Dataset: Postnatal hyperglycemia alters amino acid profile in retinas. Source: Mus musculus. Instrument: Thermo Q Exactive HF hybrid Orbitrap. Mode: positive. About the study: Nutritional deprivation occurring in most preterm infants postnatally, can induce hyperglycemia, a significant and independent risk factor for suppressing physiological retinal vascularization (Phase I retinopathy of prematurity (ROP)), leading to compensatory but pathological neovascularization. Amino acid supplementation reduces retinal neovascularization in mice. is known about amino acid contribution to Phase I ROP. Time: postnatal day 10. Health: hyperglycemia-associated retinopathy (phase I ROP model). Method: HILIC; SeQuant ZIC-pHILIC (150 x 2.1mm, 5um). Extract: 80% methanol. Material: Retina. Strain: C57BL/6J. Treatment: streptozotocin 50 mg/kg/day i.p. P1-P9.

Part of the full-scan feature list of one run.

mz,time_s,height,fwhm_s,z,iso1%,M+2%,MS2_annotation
148.028,703,1.7e6,13,1,5,-,
148.093,703,9.3e5,17,1,8,-,
104.052,705,2.4e6,21,1,5,-,
125.000,705,1.9e6,17,-,-,-,
148.092,705,9.3e5,20,1,7,-,
184.073,706,6.8e8,18,1,6,1,C5H15NO4P+
176.055,706,8.1e6,16,1,6,-,
185.070,706,1.8e6,17,-,-,-,
158.045,706,1.0e6,16,-,-,-,
80.050,706,7.1e5,16,-,-,-,
98.985,706,5.7e5,16,-,-,-,
367.139,708,3.7e7,14,1,9,1,
104.091,708,2.4e6,12,1,5,-,
86.097,708,1.6e6,15,1,6,-,
87.030,708,4.9e5,4,-,-,-,
104.071,709,2.4e8,17,1,0,-,
86.061,709,4.4e7,17,1,4,-,
87.045,709,4.1e7,17,1,4,-,
105.074,709,1.1e7,17,1,1,-,
69.034,709,2.8e6,15,-,-,-,
128.071,709,1.8e6,14,1,7,-,
184.209,709,6.5e5,11,-,-,-,
550.205,709,6.2e5,9,1,12,-,
184.027,711,4.7e6,9,-,-,-,
104.052,711,2.8e6,7,1,5,-,
206.055,711,1.8e6,18,1,7,-,
427.106,711,1.1e6,15,1,12,-,
86.075,711,6.0e5,11,-,-,-,
389.121,711,6.0e5,11,-,-,-,
86.046,711,5.4e5,17,-,-,-,
87.059,711,5.4e5,17,-,-,-,
87.030,711,4.9e5,17,-,-,-,
315.158,711,4.7e5,21,-,-,-,
335.114,715,1.2e6,10,1,9,8,
168.044,717,8.5e5,15,-,-,-,
104.052,717,7.9e5,5,-,-,-,
134.045,718,3.2e7,13,1,4,1,
152.049,718,1.1e7,13,1,2,3,
162.076,718,9.2e6,13,1,4,1,
262.050,718,4.7e6,31,1,5,-,
144.065,718,7.6e5,15,1,7,-,
227.114,720,8.9e6,11,1,7,-,Carnosine; C9H14N4O3 [M+H]+
88.040,720,2.7e6,19,1,2,-,
139.055,720,6.7e5,13,-,-,-,
74.024,720,5.5e5,13,-,-,-,
98.985,720,5.0e5,14,-,-,-,
116.035,720,5.0e5,13,-,-,-,
76.040,721,2.6e7,15,1,2,-,
173.021,721,6.2e5,15,1,6,-,
117.066,721,4.6e5,13,-,-,-,
399.129,723,6.2e5,16,1,13,-,
118.061,724,1.6e7,14,1,2,-,
156.077,725,1.2e7,48,1,5,-,
216.063,725,9.5e6,13,1,4,1,
165.088,725,1.6e6,48,-,-,-,
428.037,725,1.4e6,16,1,11,-,
110.072,725,1.3e6,48,1,5,-,
238.045,725,7.3e5,14,1,5,-,
184.117,725,6.4e5,12,-,-,-,
106.050,727,2.5e7,14,1,3,-,C3H7NO3 [M+H]+
212.095,727,8.1e6,35,-,-,-,
83.061,728,2.3e6,155,-,-,-,
110.057,728,1.4e6,13,-,-,-,
245.113,731,1.2e6,15,1,10,-,
325.043,731,4.5e5,14,1,9,-,
276.119,734,1.4e7,15,1,10,1,C10H18N3O6+
192.032,734,7.2e6,17,1,5,3,
212.043,734,3.4e6,12,-,-,-,
489.115,734,3.3e6,14,1,12,3,Citicoline; C14H27N4O11P2 [M]+
196.039,734,1.5e6,17,-,-,-,
245.061,734,1.4e6,14,1,3,-,
146.027,734,8.1e5,15,1,5,-,
112.051,734,4.4e5,15,-,-,-,
176.103,736,3.2e7,14,1,6,-,
159.076,736,9.6e6,14,1,5,-,C6H11N2O3+
205.082,736,3.0e6,13,1,5,-,Glutamylglycine; C7H12N2O5 [M+H]+
608.089,736,9.8e5,15,1,18,5,
113.071,736,8.0e5,13,-,-,-,
198.085,741,4.8e5,18,1,6,-,
399.144,746,8.2e6,24,1,16,3,S-adenosyl-L-methionine; C15H23N6O5S [M]+
176.067,746,1.0e6,14,1,4,-,
139.018,750,5.5e5,30,-,-,-,
231.097,751,1.5e6,15,1,8,1,C9H15N2O5+
157.080,754,5.0e5,33,-,-,-,
164.008,759,1.2e6,18,1,2,-,
235.092,760,5.9e5,15,1,8,-,
305.027,760,5.5e5,11,1,5,-,
241.049,760,4.6e5,15,1,6,4,
424.064,763,9.9e5,11,1,6,2,
175.082,764,5.4e6,15,1,4,-,
142.026,765,2.8e7,15,1,0,1,
283.045,765,4.3e6,13,1,3,1,
277.096,765,1.9e6,12,1,8,4,
213.098,765,4.8e5,90,-,-,-,
308.091,767,2.7e6,61,1,9,3,
144.982,767,1.6e6,75,-,-,-,
143.030,767,6.2e5,14,-,-,-,
324.059,771,9.2e5,14,1,8,-,
146.980,778,7.3e5,75,-,-,-,
437.134,783,9.9e5,13,1,14,3,
